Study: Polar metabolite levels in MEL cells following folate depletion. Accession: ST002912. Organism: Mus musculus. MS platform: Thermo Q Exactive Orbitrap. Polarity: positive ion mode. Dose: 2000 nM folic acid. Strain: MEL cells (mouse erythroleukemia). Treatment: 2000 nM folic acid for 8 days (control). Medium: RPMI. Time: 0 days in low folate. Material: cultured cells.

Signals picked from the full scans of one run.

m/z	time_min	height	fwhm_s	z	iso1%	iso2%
290.207	2.44	6.5e4	6	-	-	-
386.238	2.44	5.9e4	6	-	-	-
254.211	2.44	5.8e4	3	-	-	-
284.170	2.44	5.7e4	4	-	-	-
399.346	2.44	5.6e4	4	-	-	-
182.092	2.46	3.2e5	13	-	-	-
361.365	2.46	1.7e5	46	-	-	-
301.118	2.46	1.6e5	19	1	10	-
112.095	2.46	1.1e5	48	-	-	-
296.258	2.46	6.1e4	4	-	-	-
289.067	2.46	5.8e4	4	-	-	-
376.357	2.46	5.7e4	4	-	-	-
160.076	2.48	2.6e5	12	-	-	-
252.144	2.48	1.1e5	14	-	-	-
306.093	2.48	7.7e4	6	-	-	-
281.178	2.48	7.4e4	4	-	-	-
692.521	2.51	1.2e5	28	-	-	-
226.084	2.53	4.6e5	12	-	-	-
181.026	2.53	4.1e5	12	-	-	-
136.021	2.53	4.1e5	19	-	-	-
172.097	2.53	4.0e5	13	-	-	-
312.325	2.53	2.0e5	41	-	-	-
198.052	2.53	1.9e5	12	-	-	-
663.453	2.53	1.7e5	176	-	-	-
334.338	2.53	1.2e5	31	-	-	-
204.123	2.53	1.2e5	13	-	-	-
131.162	2.53	1.1e5	12	-	-	-
183.149	2.53	1.0e5	52	-	-	-
250.051	2.53	9.6e4	15	-	-	-
199.087	2.53	8.5e4	10	-	-	-
119.085	2.53	7.3e4	6	-	-	-
246.133	2.53	6.9e4	10	-	-	-
359.987	2.53	5.6e4	6	-	-	-
186.058	2.56	2.8e5	32	-	-	-
198.112	2.56	7.9e4	10	-	-	-
163.133	2.56	7.5e4	22	-	-	-
85.076	2.58	3.3e5	10	-	-	-
346.310	2.58	2.1e5	32	-	-	-
138.091	2.58	1.9e5	15	-	-	-
794.565	2.58	6.2e4	7	-	-	-
291.227	2.58	6.0e4	6	-	-	-
267.195	2.58	5.8e4	4	-	-	-
169.076	2.63	2.3e5	15	-	-	-
270.315	2.63	1.2e5	35	1	9	-
184.133	2.63	8.6e4	56	-	-	-
402.357	2.63	7.4e4	41	-	-	-
256.227	2.63	5.8e4	7	-	-	-
173.078	2.65	1.7e5	12	-	-	-
170.096	2.65	1.5e5	51	-	-	-
750.539	2.65	1.2e5	29	-	-	-
173.128	2.65	1.0e5	12	-	-	-
186.112	2.65	9.8e4	20	-	-	-
347.314	2.65	6.7e4	12	-	-	-
241.059	2.65	6.7e4	9	-	-	-
280.162	2.65	6.0e4	9	-	-	-
305.171	2.65	5.8e4	7	-	-	-
100.112	2.68	6.6e4	10	-	-	-
254.175	2.68	5.7e4	6	-	-	-
162.058	2.70	7.5e5	23	-	-	-
339.264	2.70	3.1e5	291	-	-	-
170.045	2.70	3.0e5	18	-	-	-
89.060	2.70	2.6e5	17	-	-	-
74.060	2.70	1.8e5	13	-	-	-
133.086	2.70	1.7e5	15	-	-	-
305.303	2.70	1.5e5	45	-	-	-
159.082	2.70	8.7e4	10	-	-	-
740.556	2.70	7.9e4	16	-	-	-
217.154	2.70	7.8e4	13	-	-	-
736.575	2.70	7.4e4	6	-	-	-
258.170	2.70	6.9e4	15	-	-	-
358.222	2.70	6.8e4	18	-	-	-
816.641	2.70	6.5e4	6	-	-	-
348.238	2.70	5.6e4	9	-	-	-
274.131	2.71	7.7e4	10	-	-	-
251.123	2.73	4.6e5	17	-	-	-
70.065	2.73	1.4e5	25	-	-	-
620.435	2.73	1.3e5	38	-	-	-
214.253	2.73	1.2e5	23	-	-	-
797.622	2.73	1.0e5	17	-	-	-
790.621	2.73	9.2e4	16	-	-	-
368.424	2.73	9.2e4	12	-	-	-
285.181	2.73	8.8e4	31	-	-	-
166.065	2.73	8.5e4	6	-	-	-
211.180	2.73	8.2e4	12	-	-	-
309.086	2.73	8.1e4	13	-	-	-
310.112	2.73	8.0e4	4	-	-	-
174.112	2.73	7.8e4	12	-	-	-
358.207	2.73	7.7e4	10	-	-	-
801.618	2.73	7.5e4	7	-	-	-
700.526	2.73	7.4e4	13	-	-	-
143.081	2.73	7.1e4	10	-	-	-
288.216	2.73	6.3e4	7	-	-	-
326.196	2.73	5.8e4	4	-	-	-
776.642	2.73	5.7e4	9	-	-	-
390.203	2.73	5.7e4	4	-	-	-
354.285	2.73	5.6e4	9	-	-	-
304.299	2.75	6.3e5	47	-	-	-
156.102	2.75	2.0e5	20	-	-	-
198.112	2.75	1.0e5	34	-	-	-
145.097	2.75	9.9e4	19	-	-	-
284.331	2.75	9.6e4	42	-	-	-
246.133	2.75	8.1e4	25	-	-	-
180.102	2.75	7.9e4	6	-	-	-
140.082	2.75	7.7e4	6	-	-	-
355.170	2.75	7.7e4	15	-	-	-
142.086	2.75	6.4e4	6	-	-	-
131.081	2.78	4.1e5	15	-	-	-
202.107	2.78	1.1e5	13	-	-	-
157.097	2.78	9.8e4	20	-	-	-
749.615	2.78	9.8e4	19	-	-	-
728.520	2.78	8.9e4	12	-	-	-
302.232	2.78	8.1e4	16	-	-	-
336.165	2.78	6.6e4	18	-	-	-
84.396	2.78	6.4e4	6	-	-	-
131.162	2.78	6.4e4	10	-	-	-
274.201	2.78	5.6e4	4	-	-	-
297.102	2.78	8.3e4	13	-	-	-
308.133	2.78	7.8e4	13	-	-	-
299.100	2.80	3.1e5	16	1	4	-
96.081	2.80	1.5e5	63	-	-	-
576.410	2.80	1.3e5	231	-	-	-
176.139	2.80	1.3e5	13	-	-	-
300.092	2.80	1.3e5	13	-	-	-
156.138	2.80	9.2e4	26	-	-	-
201.069	2.80	9.1e4	26	-	-	-
253.191	2.80	7.5e4	7	-	-	-
400.243	2.80	7.1e4	4	-	-	-
360.289	2.80	6.1e4	6	-	-	-
296.098	2.82	6.9e5	16	-	-	-
188.056	2.82	2.1e5	26	-	-	-
244.263	2.82	2.1e5	31	-	-	-
334.310	2.82	8.1e4	35	-	-	-
136.022	2.82	7.7e4	12	-	-	-
310.310	2.82	7.3e4	18	-	-	-
78.956	2.82	6.9e4	10	-	-	-
256.227	2.82	6.4e4	10	-	-	-
98.096	2.82	6.2e4	10	-	-	-
278.159	2.82	5.7e4	6	-	-	-
280.175	2.85	4.3e5	42	1	4	-
217.107	2.85	1.5e5	41	-	-	-
792.551	2.85	8.4e4	10	-	-	-
242.284	2.85	6.4e4	6	-	-	-
533.386	2.85	6.3e4	13	-	-	-
295.165	2.85	7.8e4	22	-	-	-
203.183	2.87	2.1e5	22	-	-	-
358.295	2.87	1.1e5	17	-	-	-
305.243	2.87	7.5e4	13	-	-	-
257.152	2.87	6.1e4	10	-	-	-
286.310	2.90	1.8e5	45	-	-	-
348.326	2.90	1.7e5	40	1	29	-
208.154	2.90	9.0e4	9	-	-	-
187.108	2.90	7.6e4	10	-	-	-
123.040	2.90	6.6e4	13	-	-	-
175.097	2.90	6.4e4	15	-	-	-
122.071	2.92	1.3e5	10	-	-	-
140.082	2.92	1.3e5	15	-	-	-
154.097	2.92	1.2e5	19	-	-	-
770.566	2.92	8.0e4	10	-	-	-
185.201	2.92	6.9e4	10	-	-	-
235.118	2.95	1.1e5	19	-	-	-
137.082	2.95	1.1e5	7	-	-	-
173.128	2.95	7.2e4	16	-	-	-
129.102	2.95	6.5e4	6	-	-	-
254.160	2.95	5.9e4	4	-	-	-
178.122	2.97	3.9e5	90	-	-	-
112.087	2.97	1.9e5	9	-	-	-
123.050	2.97	1.1e5	9	-	-	-
191.061	2.97	9.9e4	18	-	-	-
272.294	2.97	9.3e4	6	-	-	-
648.461	2.97	7.3e4	19	-	-	-
155.081	2.97	7.1e4	13	-	-	-
284.294	2.97	6.6e4	20	-	-	-
314.180	2.99	1.8e5	44	-	-	-
125.082	2.99	1.6e5	26	-	-	-
192.069	2.99	1.0e5	13	-	-	-
189.049	2.99	8.5e4	10	-	-	-
342.212	2.99	8.3e4	20	-	-	-
248.185	2.99	7.0e4	7	-	-	-
728.520	2.99	6.9e4	6	-	-	-
172.097	2.99	6.6e4	9	-	-	-
151.012	2.99	5.8e4	6	-	-	-
260.149	2.99	5.7e4	9	-	-	-
144.927	3.02	2.3e5	147	-	-	-
83.060	3.02	2.0e5	25	-	-	-
462.190	3.02	7.0e4	16	-	-	-
250.051	3.02	6.7e4	18	-	-	-
174.055	3.04	9.2e4	13	-	-	-
129.075	3.07	3.3e5	10	-	-	-
124.052	3.07	2.0e5	13	-	-	-
275.106	3.07	1.5e5	27	1	8	-
232.118	3.07	1.0e5	22	-	-	-
252.109	3.07	6.3e4	17	-	-	-
186.196	3.07	5.7e4	13	-	-	-
167.093	3.09	4.0e5	16	-	-	-
110.071	3.09	8.0e4	13	-	-	-
792.588	3.09	6.1e4	9	-	-	-
91.743	3.09	5.8e4	7	-	-	-
90.055	3.12	1.7e5	12	-	-	-
142.123	3.12	1.5e5	51	-	-	-
434.195	3.12	8.9e4	17	-	-	-
143.040	3.12	8.1e4	12	-	-	-
120.065	3.12	7.7e4	16	-	-	-
218.138	3.12	7.1e4	7	-	-	-
98.096	3.12	5.7e4	13	-	-	-
240.180	3.14	7.0e4	29	-	-	-
124.112	3.14	6.4e4	16	-	-	-
233.186	3.16	6.2e5	26	1	15	-
268.175	3.16	2.0e5	13	-	-	-
319.128	3.16	1.7e5	19	-	-	-
97.040	3.16	7.9e4	9	-	-	-
178.986	3.16	7.5e4	57	-	-	-
357.059	3.16	7.1e4	13	-	-	-
143.081	3.16	6.6e4	28	-	-	-
211.200	3.16	6.2e4	13	-	-	-
292.227	3.16	6.0e4	18	-	-	-
273.206	3.16	5.6e4	4	-	-	-
148.097	3.19	4.2e5	15	-	-	-
188.128	3.19	3.3e5	29	-	-	-
188.092	3.19	1.1e5	16	-	-	-
250.093	3.19	9.1e4	13	-	-	-
261.217	3.19	6.2e4	13	-	-	-
145.097	3.19	5.9e4	9	-	-	-
196.154	3.19	5.7e4	9	-	-	-
223.117	3.19	5.7e4	7	-	-	-
246.133	3.19	5.7e4	6	-	-	-
161.092	3.21	7.7e5	19	1	6	-
170.117	3.21	5.3e5	29	1	12	-
144.065	3.21	3.4e5	22	-	-	-
246.170	3.21	1.8e5	26	-	-	-
270.154	3.21	1.5e5	31	-	-	-
298.186	3.21	1.2e5	32	-	-	-
173.128	3.21	7.9e4	82	-	-	-
160.152	3.21	6.4e4	26	-	-	-
250.051	3.21	6.2e4	9	-	-	-
200.128	3.21	6.1e4	31	-	-	-
550.628	3.21	5.8e4	37	-	-	-
155.118	3.21	5.7e4	6	-	-	-
356.066	3.24	3.2e5	15	1	15	-
253.128	3.24	1.2e5	32	-	-	-
129.102	3.24	6.6e4	13	-	-	-
239.175	3.26	1.2e5	22	-	-	-
122.071	3.26	7.1e4	22	-	-	-
203.139	3.29	1.7e5	32	-	-	-
141.051	3.29	6.8e4	13	-	-	-
796.618	3.29	5.9e4	9	-	-	-
148.043	3.31	3.3e5	22	-	-	-
198.055	3.34	2.1e5	12	-	-	-
119.081	3.34	1.1e5	9	-	-	-
182.077	3.34	9.7e4	13	-	-	-
250.180	3.34	6.0e4	12	-	-	-
259.128	3.36	2.0e5	17	-	-	-
161.050	3.36	1.1e5	15	-	-	-
151.012	3.36	9.4e4	75	-	-	-
179.061	3.36	8.8e4	10	-	-	-
281.295	3.36	8.3e4	37	-	-	-
157.028	3.38	2.8e5	15	-	-	-
180.044	3.38	2.0e5	18	-	-	-
284.233	3.38	1.3e5	28	1	28	-
142.620	3.38	1.2e5	32	-	-	-
311.148	3.38	1.1e5	86	-	-	-
130.050	3.38	5.8e4	18	-	-	-
147.076	3.41	7.7e5	22	-	-	-
139.018	3.41	2.8e5	21	-	-	-
245.222	3.41	1.1e5	165	-	-	-
169.058	3.41	7.4e4	18	-	-	-
233.915	3.41	7.2e4	21	-	-	-
257.153	3.41	7.2e4	17	-	-	-
155.107	3.41	6.8e4	21	-	-	-
166.107	3.41	6.0e4	18	-	-	-
306.300	3.41	5.6e4	28	-	-	-
228.232	3.43	2.6e5	38	-	-	-
235.913	3.43	6.2e4	10	-	-	-
78.956	3.46	5.9e4	31	-	-	-
255.137	3.46	8.0e4	20	-	-	-
171.185	3.48	1.2e5	66	-	-	-
210.079	3.48	1.1e5	25	-	-	-
126.066	3.48	6.0e4	19	-	-	-
185.092	3.51	5.0e5	19	-	-	-
145.097	3.51	1.4e5	23	-	-	-
292.175	3.51	8.3e4	34	-	-	-
100.112	3.51	7.1e4	44	-	-	-
377.145	3.53	2.8e5	25	-	-	-
127.086	3.53	1.0e5	107	-	-	-
248.237	3.53	9.6e4	37	-	-	-
212.149	3.53	8.6e4	29	-	-	-
246.133	3.53	7.4e4	18	-	-	-
70.065	3.53	6.8e4	42	-	-	-
250.051	3.53	6.0e4	15	-	-	-
680.479	3.56	1.2e5	155	-	-	-
143.040	3.56	6.3e4	19	-	-	-
394.134	3.56	5.6e4	29	-	-	-
209.153	3.56	5.6e4	6	-	-	-
233.157	3.58	3.0e5	23	-	-	-
355.116	3.58	7.6e4	80	-	-	-
128.953	3.60	4.0e5	162	-	-	-
100.039	3.60	3.7e5	15	-	-	-
173.038	3.60	1.7e5	19	-	-	-
416.050	3.60	9.0e4	105	-	-	-
328.161	3.60	8.2e4	16	-	-	-
117.066	3.60	8.1e4	13	-	-	-
230.175	3.60	5.6e4	6	-	-	-
113.071	3.63	5.1e5	15	-	-	-
137.046	3.63	4.9e5	18	-	-	-
229.154	3.63	3.9e5	37	1	12	-
283.103	3.63	2.5e5	18	1	17	-
125.107	3.63	6.7e4	66	-	-	-
159.168	3.63	6.7e4	42	-	-	-
378.149	3.63	5.9e4	16	-	-	-
299.054	3.63	5.6e4	12	-	-	-
146.027	3.65	9.9e4	23	-	-	-
134.060	3.65	6.6e4	12	-	-	-
317.113	3.66	5.6e4	20	-	-	-
709.515	3.68	1.6e5	287	-	-	-
304.259	3.68	1.4e5	34	-	-	-
233.149	3.68	1.0e5	35	-	-	-
272.078	3.68	6.6e4	20	-	-	-
241.059	3.68	5.7e4	38	-	-	-
155.081	3.70	1.6e5	19	-	-	-
812.615	3.70	7.9e4	16	-	-	-
171.078	3.70	7.6e4	12	-	-	-
254.159	3.73	1.3e5	34	-	-	-
153.074	3.73	7.7e4	16	-	-	-
163.098	3.73	6.9e4	10	-	-	-
226.128	3.73	5.8e4	22	-	-	-
271.074	3.75	4.9e5	24	-	-	-
137.082	3.75	1.1e5	10	-	-	-
209.102	3.77	1.8e5	35	-	-	-
312.130	3.77	1.1e5	18	-	-	-
167.081	3.77	8.5e4	34	-	-	-
769.591	3.77	6.1e4	13	-	-	-
150.055	3.80	3.4e5	16	-	-	-
124.039	3.80	2.0e5	23	-	-	-
160.152	3.80	6.4e4	13	-	-	-
131.162	3.80	6.4e4	31	-	-	-
702.539	3.80	6.0e4	20	-	-	-
130.059	3.82	1.2e5	23	-	-	-
256.227	3.82	5.6e4	19	-	-	-
119.085	3.85	7.9e4	41	-	-	-
151.116	3.85	6.4e4	19	-	-	-
136.021	3.85	5.8e4	19	-	-	-
172.152	3.85	5.7e4	15	-	-	-
122.071	3.87	1.4e5	50	-	-	-
146.081	3.87	1.0e5	19	-	-	-
217.064	3.87	9.3e4	34	-	-	-
156.138	3.87	7.2e4	110	-	-	-
199.049	3.87	6.2e4	26	-	-	-
97.076	3.87	5.8e4	7	-	-	-
85.076	3.90	3.7e5	7	-	-	-
238.093	3.90	2.4e5	18	-	-	-
98.071	3.90	2.1e5	6	-	-	-
164.092	3.90	2.1e5	18	-	-	-
269.160	3.92	7.5e4	26	-	-	-
241.059	3.92	6.1e4	22	-	-	-
340.348	3.92	5.8e4	10	-	-	-
280.129	3.92	5.7e4	26	-	-	-
262.201	3.93	7.7e4	19	-	-	-
349.208	3.93	5.7e4	41	-	-	-
157.170	3.95	2.2e5	58	-	-	-
156.102	3.95	8.9e4	48	-	-	-
211.169	3.95	6.0e4	63	-	-	-
692.557	3.95	5.8e4	9	-	-	-
78.956	3.95	5.8e4	29	-	-	-
319.197	3.95	1.9e5	38	1	16	-
245.113	3.97	2.5e5	19	-	-	-
200.128	3.97	7.1e4	41	-	-	-
172.043	3.97	7.0e4	41	-	-	-
357.213	3.97	6.4e4	25	-	-	-
148.097	3.99	6.0e4	21	-	-	-
274.139	4.02	1.3e5	37	-	-	-
272.124	4.02	9.9e4	30	-	-	-
180.102	4.02	9.2e4	45	-	-	-
141.066	4.02	6.3e4	47	-	-	-
210.112	4.02	6.2e4	15	-	-	-
850.783	4.02	5.6e4	12	-	-	-
229.097	4.04	2.4e5	23	-	-	-
257.152	4.04	7.3e4	16	-	-	-
251.077	4.12	2.1e5	13	-	-	-
296.135	4.12	1.0e5	14	-	-	-
732.588	4.12	5.6e4	6	-	-	-
248.160	4.14	4.1e5	38	-	-	-
128.071	4.14	6.5e4	50	-	-	-
174.112	4.14	6.0e4	32	-	-	-
86.060	4.14	5.7e4	13	-	-	-
227.102	4.19	7.1e4	12	-	-	-
131.162	4.19	6.2e4	35	-	-	-
258.108	4.21	3.4e5	16	1	15	-
140.082	4.21	2.9e5	6	-	-	-
73.076	4.21	2.4e5	15	-	-	-
112.087	4.21	2.1e5	15	-	-	-
137.082	4.21	2.0e5	13	-	-	-
112.050	4.21	2.0e5	20	-	-	-
101.071	4.21	1.9e5	6	-	-	-
172.097	4.21	1.4e5	31	-	-	-
163.098	4.21	8.7e4	12	-	-	-
157.097	4.21	8.6e4	28	-	-	-
188.092	4.21	8.1e4	38	-	-	-
74.060	4.21	7.8e4	41	-	-	-
126.066	4.21	7.4e4	10	-	-	-
249.061	4.21	6.3e4	12	-	-	-
149.082	4.21	6.1e4	7	-	-	-
